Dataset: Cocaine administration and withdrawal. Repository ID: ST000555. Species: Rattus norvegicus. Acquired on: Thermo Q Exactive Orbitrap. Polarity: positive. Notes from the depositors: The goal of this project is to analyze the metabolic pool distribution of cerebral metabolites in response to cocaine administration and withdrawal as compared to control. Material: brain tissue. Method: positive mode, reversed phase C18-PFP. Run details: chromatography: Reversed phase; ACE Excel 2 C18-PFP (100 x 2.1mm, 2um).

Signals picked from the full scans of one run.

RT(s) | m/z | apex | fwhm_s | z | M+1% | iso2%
337 | 464.4 | 3.3e4 | 4 | - | - | -
337 | 403.4 | 3.0e4 | 6 | - | - | -
337 | 865.2 | 2.6e4 | 5 | - | - | -
337 | 692.2 | 2.6e4 | 6 | - | - | -
338 | 345.1 | 8.5e4 | 3 | - | - | -
338 | 565.3 | 6.5e4 | 3 | - | - | -
338 | 562.5 | 4.9e4 | 2 | - | - | -
338 | 325.1 | 4.8e4 | 3 | - | - | -
338 | 538.3 | 4.7e4 | 6 | 1 | 47 | -
338 | 553.3 | 4.3e4 | 3 | - | - | -
338 | 342.3 | 4.3e4 | 4 | - | - | -
338 | 563.4 | 4.0e4 | 3 | - | - | -
338 | 567.3 | 3.9e4 | 4 | 1 | 56 | -
338 | 878.7 | 3.9e4 | 8 | - | - | -
338 | 352.3 | 3.8e4 | 3 | - | - | -
338 | 564.4 | 3.8e4 | 3 | - | - | -
338 | 547.4 | 3.5e4 | 3 | - | - | -
338 | 441.3 | 3.4e4 | 6 | - | - | -
338 | 752.3 | 3.4e4 | 4 | 1 | 64 | -
338 | 713.4 | 3.3e4 | 3 | 1 | 52 | -
338 | 465.1 | 3.2e4 | 7 | - | - | -
338 | 875.6 | 2.8e4 | 7 | - | - | -
338 | 548.4 | 2.8e4 | 2 | - | - | -
338 | 655.4 | 2.7e4 | 3 | - | - | -
338 | 648.6 | 1.1e5 | 2 | - | - | -
338 | 344.2 | 9.1e4 | 3 | - | - | -
338 | 591.4 | 5.9e4 | 7 | - | - | -
338 | 341.1 | 5.7e4 | 3 | - | - | -
338 | 710.2 | 4.6e4 | 6 | - | - | -
338 | 614.2 | 3.9e4 | 7 | - | - | -
338 | 882.5 | 3.5e4 | 6 | - | - | -
338 | 336.4 | 3.4e4 | 7 | - | - | -
338 | 751.2 | 3.1e4 | 5 | - | - | -
338 | 255.2 | 2.8e4 | 2 | - | - | -
338 | 283.2 | 2.7e4 | 8 | - | - | -
338 | 353.4 | 1.2e5 | 3 | - | - | -
338 | 354.4 | 5.9e4 | 3 | - | - | -
338 | 708.4 | 5.8e4 | 5 | 1 | 55 | -
338 | 331.2 | 4.1e4 | 4 | - | - | -
338 | 682.7 | 4.0e4 | 3 | - | - | -
